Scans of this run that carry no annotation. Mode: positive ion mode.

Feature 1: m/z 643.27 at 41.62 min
149.023	30
157.122	17
165.971	17
175.133	46
193.966	78
211.977	100
226.007	12
233.175	20
242.002	27
269.997	22
284.295	30
285.991	14
288.081	20
306.091	27
323.093	31
324.101	35
338.132	21
641.460	43

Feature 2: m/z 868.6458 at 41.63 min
149.023	21
175.133	5
211.976	4
227.200	100
228.204	18
285.949	4
303.959	4

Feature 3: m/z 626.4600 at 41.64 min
133.086	6
149.023	100
150.027	10
157.122	25
159.138	8
167.034	10
175.133	67
176.136	7
193.966	8
211.977	8
227.201	87
233.175	25
249.955	10
285.009	17
299.062	13
355.069	17
359.027	8
383.885	7

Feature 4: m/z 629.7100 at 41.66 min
149.023	100
150.027	10
157.122	26
159.138	6
167.034	9
175.133	64
176.136	6
177.055	8
227.013	16
227.200	60
228.204	11
233.175	24
285.009	11
299.061	8
355.069	10
357.018	11
359.028	6
413.266	7

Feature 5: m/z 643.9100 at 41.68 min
149.023	21
165.971	17
175.133	28
193.966	80
211.977	100
212.980	13
226.008	14
242.002	23
262.101	13
269.997	23
284.295	18
285.991	17
288.008	12
288.080	20
306.090	28
323.094	30
324.101	36
338.132	25

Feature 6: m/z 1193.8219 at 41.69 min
149.023	54
150.027	16
151.028	4
167.034	6
171.005	10
189.016	13
301.141	46
302.144	7
357.209	3
413.266	100
414.269	25

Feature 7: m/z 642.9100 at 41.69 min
149.023	28
157.122	15
165.971	15
175.133	33
193.966	81
211.977	100
212.980	13
226.008	14
233.175	13
242.002	28
269.997	20
284.294	25
285.991	16
288.080	19
306.090	31
323.094	27
324.100	35
338.132	26

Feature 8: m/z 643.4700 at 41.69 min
149.023	17
165.971	18
175.133	23
193.966	78
211.977	100
212.981	13
226.008	14
242.002	28
262.101	15
269.997	22
284.295	18
285.992	19
288.008	13
288.080	17
306.091	32
323.094	28
324.101	35
338.132	21

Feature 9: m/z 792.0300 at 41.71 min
167.034	11
291.088	6
319.010	12
338.189	7
339.197	28
340.201	6
342.990	7
344.990	10
357.208	100
358.212	24
375.219	28
376.222	7
457.114	7
461.233	5
505.225	43
506.228	13
569.243	7
617.350	11

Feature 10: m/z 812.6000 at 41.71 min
227.200	30
229.009	46
231.004	10
233.174	24
255.232	100
256.235	20
319.010	9
321.007	9
341.133	5
344.990	8
346.985	6
359.014	22
457.117	6
459.111	7
563.375	5
571.239	5
679.461	5
737.503	6

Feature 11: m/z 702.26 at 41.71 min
149.023	100
150.027	11
167.034	9
175.133	5
285.009	4
299.062	3
312.326	13
313.329	3
355.070	4
359.028	4

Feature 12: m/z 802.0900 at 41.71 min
167.034	24
168.037	7
171.005	3
189.016	4
301.141	26
353.126	4
357.209	4
413.266	100
414.270	9

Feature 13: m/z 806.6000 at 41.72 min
171.005	6
175.133	4
189.016	8
301.141	41
302.144	21
306.101	6
316.014	8
323.981	4
324.111	5
341.993	14
342.992	4
350.092	6
413.266	98
414.269	100
415.273	21
436.109	4
678.365	4

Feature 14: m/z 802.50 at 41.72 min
167.034	13
168.037	5
171.005	4
189.016	6
301.141	27
302.144	4
357.208	7
413.266	100
414.269	19

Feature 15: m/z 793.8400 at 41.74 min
167.034	12
263.058	8
291.089	7
319.011	19
321.007	8
339.197	31
340.201	8
342.989	7
344.990	16
357.208	100
358.211	26
375.219	28
376.223	7
457.115	11
505.224	42
506.227	14
569.240	9
617.351	8

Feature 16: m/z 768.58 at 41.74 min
167.034	100
168.037	10
171.138	5
199.170	36
200.173	3
227.200	43
228.204	7
279.159	5
341.304	13
357.208	7

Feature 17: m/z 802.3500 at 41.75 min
167.034	14
168.037	4
171.005	3
189.016	5
301.141	28
357.208	8
413.266	100
414.269	20

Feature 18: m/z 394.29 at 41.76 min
57.071	12
71.086	14
72.090	4
149.023	100
150.027	54
151.028	7

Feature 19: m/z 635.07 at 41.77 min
149.023	26
157.122	16
171.138	74
175.133	37
193.966	25
199.169	64
211.976	40
221.961	13
227.200	78
233.175	16
239.971	11
242.002	12
255.232	100
266.958	49
323.094	11
324.101	12
338.132	10
379.083	18

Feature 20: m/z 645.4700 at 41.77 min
149.023	32
157.122	17
165.971	16
175.133	48
193.966	69
211.977	100
212.980	16
226.007	13
233.175	18
242.002	21
269.997	20
285.992	17
288.080	16
305.082	10
306.090	21
323.094	26
324.100	31
338.131	19

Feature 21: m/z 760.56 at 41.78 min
157.123	27
167.034	24
175.133	88
226.065	28
227.200	46
233.175	39
240.080	26
241.179	46
254.096	24
259.190	30
308.142	46
310.158	69
311.164	31
329.177	100
341.305	48
347.189	46
357.209	68
401.285	23

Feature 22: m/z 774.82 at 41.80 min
233.175	14
301.141	21
302.144	14
338.189	11
339.197	28
341.993	12
342.990	8
357.208	100
358.211	16
375.219	27
413.266	78
414.269	99
415.272	22
437.104	9
505.224	63
506.228	19
617.350	23
729.474	14

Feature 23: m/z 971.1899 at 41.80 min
149.023	100
150.027	9
167.034	8
227.200	5
319.011	7
339.197	20
340.201	5
342.990	5
344.990	6
357.208	65
358.211	16
375.219	14
437.105	4
457.115	4
505.224	30
506.227	9
569.241	4
617.350	7

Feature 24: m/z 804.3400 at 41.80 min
171.005	4
189.015	6
301.141	33
302.144	7
357.208	6
413.266	100
414.269	33
415.272	5

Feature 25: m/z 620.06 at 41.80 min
149.023	21
171.138	18
175.133	19
193.966	73
199.169	22
211.977	100
226.007	20
227.200	23
242.002	41
255.232	25
262.101	19
269.996	22
285.992	30
288.079	19
306.090	34
323.094	49
324.100	35
338.132	37

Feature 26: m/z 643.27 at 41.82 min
149.023	19
165.971	16
175.133	28
193.966	84
211.977	100
212.980	12
226.007	17
242.002	30
262.101	15
269.997	21
284.295	16
285.991	22
288.080	21
306.090	32
323.094	25
324.101	32
338.132	22
641.458	18

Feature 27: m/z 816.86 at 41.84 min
226.007	18
233.175	45
242.002	49
262.102	18
269.996	25
285.991	41
288.008	25
288.080	26
301.140	23
305.082	23
306.090	61
323.093	55
324.101	63
338.132	27
382.122	22
418.217	42
427.245	100
428.248	19

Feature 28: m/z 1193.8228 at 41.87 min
149.023	52
150.027	15
151.028	4
167.034	5
171.005	10
189.016	13
301.141	44
302.144	7
357.209	3
413.266	100
414.269	25

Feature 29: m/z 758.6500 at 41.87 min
157.122	38
175.133	100
227.201	46
233.174	43
240.080	22
241.180	58
259.190	38
308.141	30
310.159	47
329.176	60
338.193	20
341.305	25
356.211	27
357.209	38
533.272	28
562.311	61
563.302	25
737.498	21

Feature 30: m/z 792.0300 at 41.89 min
167.034	10
263.057	7
319.011	13
338.189	7
339.197	29
340.201	7
342.991	6
344.990	10
357.208	100
358.211	23
375.219	27
376.222	6
457.115	8
461.234	5
505.224	41
506.228	13
569.240	6
617.349	9

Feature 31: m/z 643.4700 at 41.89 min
149.023	21
165.971	17
175.133	27
193.966	80
211.977	100
212.980	13
226.008	14
242.002	27
269.997	22
284.295	16
285.992	20
288.008	13
288.080	21
306.090	27
323.093	27
324.102	30
338.133	21
641.459	15

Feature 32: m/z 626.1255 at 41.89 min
149.023	100
150.026	10
157.122	17
167.034	10
175.133	39
193.966	5
211.977	9
223.063	5
225.043	3
227.200	78
233.174	16
249.956	18
283.263	5
285.009	10
299.061	8
355.069	12
383.887	9
439.395	5

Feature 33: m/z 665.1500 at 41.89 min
149.023	86
157.122	35
159.138	8
167.034	8
171.138	35
175.133	92
176.136	8
199.169	87
200.173	14
225.043	8
227.200	100
228.204	19
233.174	33
255.231	52
256.235	14
285.011	12
291.215	8
359.028	41

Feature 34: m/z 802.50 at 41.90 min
167.034	13
168.037	4
171.005	3
189.016	5
301.141	27
302.143	5
357.208	5
413.266	100
414.270	22

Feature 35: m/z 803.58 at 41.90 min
171.005	4
189.016	6
301.141	31
302.144	6
357.208	6
413.266	100
414.269	29

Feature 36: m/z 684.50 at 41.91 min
149.023	100
157.122	13
167.034	10
167.055	6
175.133	31
225.043	9
227.200	11
233.174	12
285.009	15
299.062	10
328.904	6
355.070	11
356.898	7
359.028	31
360.029	10
372.894	19
382.878	12
383.885	12

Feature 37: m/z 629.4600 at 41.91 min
175.133	72
177.055	10
193.965	7
211.976	12
223.063	7
227.013	23
227.200	100
228.204	18
233.175	32
249.956	15
255.008	8
285.009	14
299.061	10
355.070	20
356.070	9
357.019	22
359.027	9
413.266	13

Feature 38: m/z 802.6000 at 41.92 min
167.034	9
168.037	4
171.005	3
189.016	5
301.141	26
302.143	4
357.208	5
413.266	100
414.269	18

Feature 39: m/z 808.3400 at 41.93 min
306.102	47
307.100	33
316.013	66
317.012	34
319.011	24
323.982	31
324.112	27
334.024	24
341.993	100
342.992	49
350.091	42
351.090	27
413.266	40
414.269	68
415.272	56
436.107	37
437.106	33
446.222	28

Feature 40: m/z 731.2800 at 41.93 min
227.201	15
233.174	62
291.216	15
307.262	16
310.158	18
329.177	14
338.341	32
339.344	19
341.305	76
342.305	20
357.209	16
413.265	13
449.214	13
477.208	48
478.214	21
507.294	16
517.276	13
729.510	100

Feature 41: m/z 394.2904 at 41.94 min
57.071	12
71.086	14
72.090	4
149.023	100
150.027	55
151.028	7

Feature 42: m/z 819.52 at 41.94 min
175.133	55
193.966	80
211.977	100
233.174	27
242.003	40
262.101	22
269.997	22
285.991	28
306.090	41
319.011	29
323.094	52
324.100	46
338.133	38
344.989	27
418.216	24
427.245	35
429.261	100
430.264	29

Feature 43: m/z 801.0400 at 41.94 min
167.034	100
168.037	15
301.140	4
357.207	7
413.265	26

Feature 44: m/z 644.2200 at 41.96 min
149.023	24
157.122	14
165.971	17
175.133	28
193.966	80
211.977	100
212.980	14
226.008	12
233.174	12
242.002	24
244.018	13
269.997	21
285.991	15
288.080	21
306.090	26
323.093	26
324.101	31
338.132	22

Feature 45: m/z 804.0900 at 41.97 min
171.005	3
189.016	6
301.140	31
302.144	6
357.208	5
413.266	100
414.269	33
415.272	4

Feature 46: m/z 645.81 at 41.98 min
149.023	46
157.122	25
165.971	20
175.133	67
193.966	67
194.969	13
211.976	100
212.980	19
226.008	13
233.174	25
242.002	21
269.997	17
285.992	18
288.080	18
306.090	22
323.094	23
324.100	28
338.132	16

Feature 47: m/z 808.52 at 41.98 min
289.088	23
306.102	39
307.100	41
316.014	58
317.011	44
319.011	32
323.982	28
324.112	25
324.980	32
341.993	100
342.991	67
344.990	25
350.092	42
351.090	37
414.269	37
415.272	34
436.107	35
437.105	40

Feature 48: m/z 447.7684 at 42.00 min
71.086	100
73.048	12
91.058	10
105.034	17
149.023	29
165.971	6
167.055	7
193.966	29
207.066	7
211.976	48
212.980	7
226.008	8
242.002	10
288.080	6
306.091	6
323.093	8
417.154	6
418.158	6

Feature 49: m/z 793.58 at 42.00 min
167.034	11
263.057	7
291.088	7
319.011	18
321.006	8
339.197	29
340.200	8
342.990	7
344.990	13
357.208	100
358.211	22
375.219	26
376.223	7
457.115	10
505.224	37
506.227	13
569.243	7
617.348	8

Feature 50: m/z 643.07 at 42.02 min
149.023	17
165.971	17
175.133	15
193.966	76
211.977	100
226.008	14
242.002	26
255.962	12
262.101	12
269.997	21
284.295	12
285.992	19
288.080	21
306.090	29
323.094	28
324.101	33
338.133	19
641.457	16

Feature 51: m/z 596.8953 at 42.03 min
87.045	4
105.034	10
117.091	3
149.023	100
150.027	9
167.034	6
211.976	4
307.098	4
317.011	4
329.049	5
339.197	12
342.991	4
357.208	51
358.211	11
375.219	15
376.222	3
441.175	3
505.224	7

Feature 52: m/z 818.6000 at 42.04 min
175.133	36
193.966	76
211.977	100
233.175	20
242.002	46
269.997	20
285.992	32
288.008	17
288.080	25
305.083	18
306.091	42
319.012	18
323.094	47
324.101	44
338.133	29
418.216	25
427.246	29
429.261	53

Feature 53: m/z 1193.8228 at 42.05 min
149.023	68
150.027	19
151.028	5
167.034	7
171.005	9
189.016	12
301.141	46
302.144	7
357.209	4
413.266	100
414.269	24

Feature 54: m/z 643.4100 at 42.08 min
149.023	17
165.971	16
175.133	18
193.966	76
211.977	100
226.008	12
242.002	28
244.018	12
262.101	12
269.997	19
284.295	12
285.992	20
288.008	11
288.080	22
306.090	27
323.093	30
324.101	32
338.132	18

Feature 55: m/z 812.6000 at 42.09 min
227.200	24
229.009	100
231.004	17
233.174	40
255.231	48
263.058	12
319.011	27
321.006	29
344.990	22
346.985	25
357.017	12
359.014	43
423.344	20
457.115	16
459.111	16
569.242	15
571.237	18
683.364	12

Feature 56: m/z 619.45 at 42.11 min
149.023	33
171.138	18
175.133	22
193.966	82
199.169	42
211.977	100
226.007	19
227.200	47
242.002	41
255.232	27
269.996	26
285.991	30
288.079	21
305.082	21
306.089	36
323.094	48
324.101	30
338.132	42

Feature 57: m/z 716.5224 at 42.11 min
227.200	19
233.175	7
267.268	14
285.279	10
341.305	100
342.308	21
416.147	4

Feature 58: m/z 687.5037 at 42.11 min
223.063	13
225.043	17
227.200	11
233.175	57
263.237	11
285.009	30
286.010	11
291.215	11
298.310	100
299.061	19
299.177	11
299.312	17
355.070	25
356.069	13
359.028	50
360.028	27
361.026	22
685.486	97

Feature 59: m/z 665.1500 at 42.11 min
149.023	65
157.122	26
167.055	8
171.138	33
175.133	63
199.169	86
200.173	15
225.043	7
227.200	100
228.204	20
233.174	22
255.232	46
256.235	11
285.010	11
299.062	8
342.994	7
359.028	44
383.886	12

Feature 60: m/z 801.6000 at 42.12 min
167.034	64
168.037	16
189.017	4
301.140	27
339.199	3
353.127	5
357.207	7
413.266	100

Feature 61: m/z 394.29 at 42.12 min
57.071	12
71.086	14
72.090	4
149.023	100
150.027	54
151.028	7

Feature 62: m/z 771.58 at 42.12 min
171.005	3
175.133	4
189.016	5
255.232	3
301.141	29
302.144	5
357.208	4
413.266	100
414.269	29
415.272	4

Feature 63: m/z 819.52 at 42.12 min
175.133	86
193.966	73
211.977	100
226.008	21
233.175	43
242.002	44
269.997	24
285.992	33
288.080	21
306.090	43
319.011	25
323.093	45
324.100	46
338.132	26
418.216	25
427.245	22
429.261	49
493.275	21

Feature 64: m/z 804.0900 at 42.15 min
171.005	3
189.016	6
301.141	31
302.144	6
357.208	6
413.266	100
414.269	32
415.272	4

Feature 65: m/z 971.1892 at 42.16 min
149.023	100
150.027	10
167.034	8
227.201	4
319.011	8
338.189	4
339.198	20
340.201	5
342.991	5
344.990	7
357.209	70
358.212	16
375.219	13
437.105	4
457.116	4
505.225	29
506.228	10
617.350	8

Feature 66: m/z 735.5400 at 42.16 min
157.122	11
167.034	12
174.992	19
175.133	27
176.137	3
176.989	4
184.073	4
227.200	7
233.174	11
251.000	8
252.998	6
267.268	22
268.272	5
285.279	8
291.217	3
341.305	100
342.308	27
343.313	4

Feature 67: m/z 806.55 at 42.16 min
171.006	6
189.016	7
301.141	41
302.144	21
303.147	3
306.103	5
307.100	3
316.013	8
323.982	4
324.112	3
341.993	13
342.991	4
350.090	6
413.266	100
414.269	94
415.272	19
436.107	5
462.217	4

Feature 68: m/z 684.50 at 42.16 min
149.023	100
157.122	13
167.034	10
175.133	32
225.043	13
227.200	11
233.175	12
285.009	19
299.061	15
328.903	12
355.070	15
355.890	9
356.899	14
359.028	42
360.029	11
372.894	33
382.878	22
383.885	24

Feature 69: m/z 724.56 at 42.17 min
157.122	3
171.138	17
175.133	7
199.169	89
200.173	12
227.200	100
228.204	16
255.232	22
256.235	5
413.266	3

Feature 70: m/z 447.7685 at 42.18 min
71.086	100
73.048	14
91.058	9
105.034	15
149.023	24
165.971	7
167.055	7
193.966	32
207.065	11
211.977	53
226.007	8
242.002	13
244.018	7
269.997	7
323.093	8
338.134	6
359.029	6
360.029	6

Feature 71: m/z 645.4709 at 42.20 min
149.023	48
157.122	15
165.971	16
175.133	39
193.966	61
211.977	100
212.980	21
226.008	13
233.174	11
242.002	23
244.018	11
269.997	17
285.992	15
288.080	20
306.090	20
323.094	23
324.100	28
338.133	12

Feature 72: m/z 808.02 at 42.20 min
301.141	22
302.144	22
306.102	46
307.100	23
316.014	62
317.012	27
323.982	34
324.112	23
341.993	100
342.992	40
350.092	47
413.266	47
414.269	79
415.272	59
436.108	39
437.107	26
446.222	22
678.368	22

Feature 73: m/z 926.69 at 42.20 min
149.023	60
157.122	9
175.133	16
195.084	8
211.976	9
221.961	7
227.200	100
233.175	7
238.964	14
239.971	8
266.958	13
299.062	8
307.098	10
351.088	8
358.195	10
439.392	10
537.307	26
538.309	8

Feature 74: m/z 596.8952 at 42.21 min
87.045	5
105.034	10
117.091	4
149.023	100
150.027	8
167.034	7
187.023	4
307.099	3
311.040	4
329.050	8
339.197	12
342.991	4
357.208	44
358.211	12
375.219	15
376.224	4
441.176	5
505.225	6

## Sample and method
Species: Theonella swinhoei
Mass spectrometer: Q Exactive
Study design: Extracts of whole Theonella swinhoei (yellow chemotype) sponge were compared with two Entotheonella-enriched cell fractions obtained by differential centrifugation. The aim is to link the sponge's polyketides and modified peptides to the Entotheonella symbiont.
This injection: material: whole sponge; strain: yellow chemotype
Dataset: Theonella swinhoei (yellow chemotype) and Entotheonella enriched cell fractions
